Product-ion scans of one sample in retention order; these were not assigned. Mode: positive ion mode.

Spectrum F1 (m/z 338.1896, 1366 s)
strong (>30%): 93.066 105.063 109.065 120.040 261.142 279.195 289.136 294.171 302.193 305.167 307.195 319.170 320.180 322.172 336.199
medium (5-30%): 95.080 304.112 322.680

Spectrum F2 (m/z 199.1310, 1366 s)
strong (>30%): 91.050 92.044 95.081 97.058 98.040 100.048 103.061 105.060 111.059 112.041 114.071 116.125 119.041 123.038 124.080 125.086 126.129 155.150

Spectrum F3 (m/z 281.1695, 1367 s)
strong (>30%): 91.047 105.070 107.052 112.111 116.049 117.063 130.058 140.045 149.022 265.100 279.180
medium (5-30%): 95.069 110.073 137.058 167.058 210.106 265.197 272.698

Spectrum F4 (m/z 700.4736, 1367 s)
strong (>30%): 700.477
medium (5-30%): 351.208 372.203 389.204 415.179 416.184 443.177 473.149
weak (<5%): 120.041 281.169 307.181 321.176 338.214 371.218 373.184 375.203 472.296 698.346

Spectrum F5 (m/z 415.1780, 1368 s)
strong (>30%): 100.075 105.067 120.041 338.191 353.154 371.174 397.172 413.277
medium (5-30%): 93.065 107.071 109.090 117.067 119.081 130.063 289.085 319.143 369.192 372.162

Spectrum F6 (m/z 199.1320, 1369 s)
strong (>30%): 91.045 93.064 95.080 103.052 107.109 109.090 110.004 110.128 111.042 111.101 116.051 122.040 125.108 127.054
medium (5-30%): 105.068 106.985 112.074 156.072

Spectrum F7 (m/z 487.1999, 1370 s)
strong (>30%): 324.176 487.207
medium (5-30%): 120.042 287.065 325.179 485.239
weak (<5%): 105.063 307.210 326.168

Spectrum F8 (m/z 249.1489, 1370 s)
strong (>30%): 94.061 105.062
medium (5-30%): 91.049 93.055 95.081 106.061 107.070 109.001 110.066 111.074 115.050 117.060 118.058 122.074 125.004 127.113 143.107 161.053

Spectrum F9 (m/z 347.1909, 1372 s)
strong (>30%): 120.043 299.152 313.182 345.201 347.192
medium (5-30%): 91.052 105.080 109.097 118.063 126.033 132.078 275.206 284.117 291.186 295.207 314.187 329.184 331.180

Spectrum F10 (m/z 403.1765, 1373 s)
strong (>30%): 120.041 148.034 323.177 341.171 369.246 375.191 385.234 401.245
medium (5-30%): 170.955 288.100 324.953 325.157 327.169 355.194 359.163 367.240 372.204 387.259

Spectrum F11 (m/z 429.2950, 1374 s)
strong (>30%): 411.286 429.299
medium (5-30%): 100.072 412.293 427.251
weak (<5%): 91.049 105.069 107.087 117.066 119.081 121.092 125.101 131.084 133.095 135.079 145.102 313.214 393.272

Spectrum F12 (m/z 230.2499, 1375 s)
strong (>30%): 95.077 103.059 105.063 109.094 111.080 118.061 123.110 126.034 127.101 128.059
medium (5-30%): 91.052 107.084 108.048 110.034 113.043 116.056 129.098 135.064

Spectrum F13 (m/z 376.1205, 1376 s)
strong (>30%): 98.093 120.041 330.124
medium (5-30%): 109.090 140.052 155.085 167.067 185.075 287.198 297.151 299.115 301.154 315.144 331.131 348.184 356.253 362.196 374.244

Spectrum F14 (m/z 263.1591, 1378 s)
strong (>30%): 263.160
medium (5-30%): 91.050 97.008 101.024 103.047 104.044 106.061 109.089 110.053 111.076 117.067 119.090 120.045 125.091 126.035 130.063 147.088 261.132

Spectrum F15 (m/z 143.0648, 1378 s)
strong (>30%): 112.017 113.026
medium (5-30%): 96.998 100.013 112.923 126.029
weak (<5%): 112.850

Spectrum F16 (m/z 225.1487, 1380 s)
strong (>30%): 91.050 95.078 105.069 107.081 109.104 111.019 113.023 183.007
medium (5-30%): 93.054 97.073 102.999 119.082 120.053 121.096 123.086 133.060 165.006 165.049

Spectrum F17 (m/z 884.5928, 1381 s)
strong (>30%): 129.099 211.132 318.198 349.121 357.138 370.258 385.135 407.165 440.284 441.232 442.229 443.231 468.211 471.395 482.261 545.220 560.246 614.164

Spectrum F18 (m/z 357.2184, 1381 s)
strong (>30%): 355.248
medium (5-30%): 91.045 105.064 106.063 116.053 120.037 143.078 277.132 278.154 279.162 281.158 293.202 294.219 295.106 295.207 323.189 338.173 342.175

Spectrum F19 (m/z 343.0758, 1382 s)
strong (>30%): 118.037 297.032 313.183 331.191
medium (5-30%): 91.050 125.026 146.038 263.164 265.140 267.140 283.062 291.194 292.183 293.037 293.147 297.130 328.055 341.163

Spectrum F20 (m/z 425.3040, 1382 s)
strong (>30%): 117.089
medium (5-30%): 91.043 95.080 105.067 111.081 120.042 132.073 144.049 297.134 328.109 345.201 349.204 365.210 380.169 387.245 389.256 409.150 423.293

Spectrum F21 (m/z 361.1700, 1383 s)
strong (>30%): 361.175
medium (5-30%): 130.028 131.059 132.043 147.056 343.165
weak (<5%): 104.047 120.043 121.035 129.043 133.046 143.063 148.058 187.054 249.081 317.131 344.169 359.211

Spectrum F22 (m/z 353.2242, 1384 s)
strong (>30%): 351.214 353.228
weak (<5%): 289.201

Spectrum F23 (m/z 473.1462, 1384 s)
strong (>30%): 287.063 310.125
medium (5-30%): 119.084 120.042 145.097 243.079 259.069 288.062 311.132 330.114 393.301 411.327 471.239
weak (<5%): 105.073 107.077 144.053 186.023 292.114

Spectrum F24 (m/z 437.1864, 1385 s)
strong (>30%): 136.038 265.081
medium (5-30%): 108.042 126.054 132.039 137.041 146.030 147.055 154.050 164.038 266.090 305.206 357.149 417.241 419.191 435.255
weak (<5%): 359.147 360.138

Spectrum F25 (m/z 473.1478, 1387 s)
strong (>30%): 287.062 310.126 473.153
medium (5-30%): 243.072 288.067 311.130
weak (<5%): 105.069 120.042 144.045 186.014 244.071 259.068 330.128 358.128 393.300 445.153 455.304 471.212

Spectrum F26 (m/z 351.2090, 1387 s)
strong (>30%): 289.211 333.201 349.198
medium (5-30%): 290.214

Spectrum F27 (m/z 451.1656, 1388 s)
strong (>30%): 136.039 265.082
medium (5-30%): 108.043 126.053 135.054 137.043 146.027 154.050 164.035 266.085

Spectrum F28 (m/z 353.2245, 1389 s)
strong (>30%): 351.213 353.229

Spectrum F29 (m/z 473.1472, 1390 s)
strong (>30%): 247.178 287.061 310.127
medium (5-30%): 105.073 119.083 120.043 123.111 144.048 243.074 248.178 251.158 330.123 393.305 437.339 439.232 439.339 443.195 471.284

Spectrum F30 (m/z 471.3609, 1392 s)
strong (>30%): 120.040 247.177 287.063 310.126 330.128 355.258 425.203 469.274
medium (5-30%): 119.091 121.091 134.059 243.074 248.184 288.062 356.256 373.260 393.282 426.210

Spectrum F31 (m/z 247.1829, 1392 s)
strong (>30%): 99.046 103.055 117.060 120.038 127.073 128.063 134.028 135.116 168.068
medium (5-30%): 92.044 104.053 105.073 107.106 109.040 124.070 126.056 131.098 167.116

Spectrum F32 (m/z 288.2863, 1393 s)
strong (>30%): 288.288
medium (5-30%): 106.083
weak (<5%): 91.051 94.060 105.070 107.086 117.068 118.077 120.046 121.096 132.048 134.057 136.057 149.125 152.987 158.085 174.095 270.292

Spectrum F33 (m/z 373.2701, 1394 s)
strong (>30%): 355.263
medium (5-30%): 105.067 107.084 119.083 337.253 356.266 373.273
weak (<5%): 131.084 133.101 145.102 319.238 357.269

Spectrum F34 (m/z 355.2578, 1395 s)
strong (>30%): 355.261
medium (5-30%): 105.068 107.084 119.083 353.229
weak (<5%): 91.048 93.063 95.082 109.100 117.068 121.098 131.085 133.099 143.084 261.181 319.242 337.252 338.249

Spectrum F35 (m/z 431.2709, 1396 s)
strong (>30%): 431.276
weak (<5%): 100.073 105.060 118.083 120.041 134.061 413.282 429.266

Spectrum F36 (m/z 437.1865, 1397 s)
strong (>30%): 136.038
medium (5-30%): 108.043 126.053 137.040 154.052 164.035 265.082
weak (<5%): 146.024 419.178

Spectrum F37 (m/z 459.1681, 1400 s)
strong (>30%): 459.173
medium (5-30%): 296.148 297.143
weak (<5%): 120.039 186.010 287.062 299.226 421.343 425.234 431.177 432.188 440.160 443.191 457.288

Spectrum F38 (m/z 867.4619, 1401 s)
strong (>30%): 459.173 460.180 495.340
medium (5-30%): 296.144 297.142 398.256 461.182 462.229 464.246
weak (<5%): 431.185 431.271 432.277 442.293 463.228 465.180 496.335

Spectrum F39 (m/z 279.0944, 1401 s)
strong (>30%): 91.045 95.079 101.002 105.065 107.067 109.061 111.042 115.070 119.085 134.063 135.080 137.126 143.039 148.110 150.076 261.081 272.177 272.728

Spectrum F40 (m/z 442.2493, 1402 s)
strong (>30%): 120.042 440.276
medium (5-30%): 91.051 105.070 117.071 131.083 136.075 289.183 305.212 406.242
weak (<5%): 92.045 99.075 106.065 115.055 116.057 132.086 271.170 424.243

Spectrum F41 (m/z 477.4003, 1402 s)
strong (>30%): 477.403
medium (5-30%): 305.161 441.379 459.394 460.398
weak (<5%): 102.090 105.071 107.079 113.026 119.081 120.038 303.188 306.170 317.224 421.334 439.354 461.392 475.252

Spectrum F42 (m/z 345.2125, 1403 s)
strong (>30%): 120.043 293.210 313.184 331.191 345.208
medium (5-30%): 91.052 95.080 105.067 107.079 109.103 119.079 121.055 130.061 278.208 314.179 329.202 343.195 343.378

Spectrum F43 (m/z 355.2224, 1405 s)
strong (>30%): 353.230

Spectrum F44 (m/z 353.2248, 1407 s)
strong (>30%): 353.229
medium (5-30%): 351.214
weak (<5%): 105.070 274.084 335.211

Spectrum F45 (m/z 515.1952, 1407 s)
strong (>30%): 352.173 515.200
medium (5-30%): 287.068 353.177

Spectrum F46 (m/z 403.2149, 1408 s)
strong (>30%): 401.249
medium (5-30%): 324.948 369.238 387.245
weak (<5%): 105.067 144.082 261.081 323.237 325.171 326.939 341.223 367.208 383.209 385.243

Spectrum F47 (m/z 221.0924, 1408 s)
strong (>30%): 113.025 144.046
medium (5-30%): 91.045 95.082 100.016 107.072 112.028 120.040 126.030 128.050 146.079
weak (<5%): 97.101 108.054 115.050 140.059 142.121 147.087 148.945

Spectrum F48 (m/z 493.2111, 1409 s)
strong (>30%): 136.038
medium (5-30%): 108.042 123.115 126.053 146.026 154.052 164.036 265.082 457.378 475.388 491.314
weak (<5%): 102.086 137.044 169.127 309.111 476.390

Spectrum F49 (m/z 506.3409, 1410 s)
strong (>30%): 100.072 470.324 488.338
medium (5-30%): 118.083 136.041 265.082 335.236 336.236 353.244 429.259 431.279 452.313 453.311 465.171 471.328 489.341 504.250 506.336

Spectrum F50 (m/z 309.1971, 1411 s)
strong (>30%): 307.187 309.201
medium (5-30%): 105.064 275.208 293.210
weak (<5%): 95.078 107.069 117.068 125.090 136.967 154.991 273.185 291.189

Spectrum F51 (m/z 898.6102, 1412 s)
strong (>30%): 120.043 129.097 287.167 298.209 299.223 357.151 374.245 375.256 376.253 417.259 446.300 451.211 493.394 509.215 526.382 568.194 574.253 687.447

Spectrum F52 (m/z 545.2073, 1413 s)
strong (>30%): 127.074 136.038 265.084 283.093
medium (5-30%): 100.070 102.051 108.044 109.063 120.051 137.045 154.051 164.039 284.096 285.090 307.188 542.280 543.235
weak (<5%): 266.084

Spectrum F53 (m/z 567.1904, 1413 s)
strong (>30%): 307.188 567.195
medium (5-30%): 120.049 305.081 308.191 309.201 353.231 404.162
weak (<5%): 130.061 143.071 279.148 310.196 323.168 341.147 357.150 374.159 460.797 565.239

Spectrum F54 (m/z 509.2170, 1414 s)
strong (>30%): 120.043 136.039 265.089 283.094 429.258 431.271 465.165
medium (5-30%): 100.071 102.055 141.087 296.160 405.162 429.159 466.169 470.323 488.331 489.346 507.333

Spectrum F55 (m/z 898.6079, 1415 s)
strong (>30%): 129.102 298.209 299.217 332.196 374.242 375.248 446.288
medium (5-30%): 120.074 130.099 261.159 333.201 341.227 360.224 361.236 403.263 418.268 432.265 445.275

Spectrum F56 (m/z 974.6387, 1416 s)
strong (>30%): 974.642
medium (5-30%): 372.230 374.245 384.219 882.585 883.573
weak (<5%): 298.210 324.227 373.222 383.289 395.258 445.279 455.265 539.179 567.187 568.340 569.340 881.579

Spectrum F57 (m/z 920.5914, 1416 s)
strong (>30%): 331.238 443.286 468.277 468.769 469.266 476.283 502.213 591.223 894.599 920.585
medium (5-30%): 307.185 359.118 359.251 431.158 460.224 504.371 893.591 895.601

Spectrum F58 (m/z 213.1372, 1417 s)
strong (>30%): 121.075 122.081
medium (5-30%): 95.075 96.064 107.060 109.093 115.054 123.081 135.087
weak (<5%): 91.048 120.047 131.080

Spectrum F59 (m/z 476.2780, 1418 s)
strong (>30%): 476.284
medium (5-30%): 448.240
weak (<5%): 102.089 136.035 273.211 315.225 316.232 317.230 377.242 395.313 396.337 399.245 401.224 418.198 438.337 449.239 462.260 474.233

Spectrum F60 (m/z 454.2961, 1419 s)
strong (>30%): 143.115 284.196 327.235 341.221 355.233 426.301
medium (5-30%): 120.041 270.179 285.202 296.198 310.206 313.223 356.224 377.204 383.253 409.267 427.322 452.289

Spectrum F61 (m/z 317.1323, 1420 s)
strong (>30%): 84.958 91.050 100.997 105.065 110.095 119.086 120.042 121.056 123.074 140.051 156.116 272.160 273.211 281.218 283.239 287.145 315.152 315.280

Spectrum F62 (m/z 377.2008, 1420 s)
strong (>30%): 147.055
medium (5-30%): 120.043 130.029 132.046 134.056 148.053 249.088
weak (<5%): 98.092 104.046 106.070 131.060 133.053 250.092 375.217

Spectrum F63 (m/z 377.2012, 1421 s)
strong (>30%): 147.056
medium (5-30%): 120.042 130.033 132.044 148.052 249.086
weak (<5%): 129.044 131.060 134.057 250.090 375.220

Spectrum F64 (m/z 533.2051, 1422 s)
strong (>30%): 533.210
medium (5-30%): 305.074 370.183
weak (<5%): 109.071 120.043 127.074 136.036 142.045 306.074 307.211 309.208 371.186 372.187 505.216 515.381 531.225

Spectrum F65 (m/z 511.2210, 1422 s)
strong (>30%): 127.073 136.038 265.081 283.091
medium (5-30%): 102.052 108.042 109.063 120.055 126.053 137.040 154.051 164.036
weak (<5%): 128.076 146.022 266.082 284.096

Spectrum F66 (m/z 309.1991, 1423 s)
strong (>30%): 309.204
medium (5-30%): 307.210
weak (<5%): 91.050 105.065 107.085 108.048 109.094 111.051 117.064 119.079 133.107 136.973 154.992 173.002 266.126 275.193 293.224 294.141

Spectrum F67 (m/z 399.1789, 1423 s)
strong (>30%): 98.091 120.044 271.068 357.159 369.198 381.181 397.282
medium (5-30%): 96.038 130.067 312.119 319.202 320.182 334.186 339.201 341.172 354.201 383.216 396.717

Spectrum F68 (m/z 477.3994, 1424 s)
strong (>30%): 477.404
medium (5-30%): 441.379 459.392 460.400
weak (<5%): 91.050 95.080 105.068 107.087 119.084 120.053 121.095 133.099 399.192 439.344 442.383 448.236 461.403 475.275

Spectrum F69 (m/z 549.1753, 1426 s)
strong (>30%): 120.045 305.172 307.206 309.201 321.211 384.198 547.247
medium (5-30%): 144.052 287.056 333.192 335.215 337.187 375.214 410.293 487.301 492.250 516.333 546.315

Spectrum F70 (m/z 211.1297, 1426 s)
strong (>30%): 114.088 115.055 140.052
medium (5-30%): 94.026 95.057 98.053 103.046 107.082 109.093 111.080 113.038 116.056 117.045 121.083 122.082 138.123 142.063 154.073

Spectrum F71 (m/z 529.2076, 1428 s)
strong (>30%): 352.173 526.349
medium (5-30%): 120.039 301.079 305.078 337.166 353.177 366.187 370.186 527.335
weak (<5%): 123.115 136.045 287.080 297.097 302.078 319.062 380.296 505.212

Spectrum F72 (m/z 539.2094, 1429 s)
strong (>30%): 539.208
medium (5-30%): 120.042 136.038 265.089 299.164 353.230 465.159 536.313 537.311
weak (<5%): 105.065 121.056 144.073 354.221 363.174 367.161 405.149 461.216 507.167

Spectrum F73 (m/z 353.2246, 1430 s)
strong (>30%): 353.229
medium (5-30%): 351.214
weak (<5%): 105.069 120.071 273.203 275.087 275.147 335.207

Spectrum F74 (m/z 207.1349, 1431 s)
strong (>30%): 91.053 93.064 103.052 110.063 112.073 117.054 118.067 119.087 121.064 123.114 130.081 130.152 131.075 133.089
medium (5-30%): 105.074 108.038 153.139 163.113

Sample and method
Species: Streptomyces
Mass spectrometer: GCT
Study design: Streptomyces isolates were obtained from marine sponges around an island and profiled by mass spectrometry. The runs are four different isolates without replicates or a designed comparison.
Run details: setting: marine sponge-associated; material: bacterial culture isolated from marine sponge
Title: Streptomyces from around Sabang island
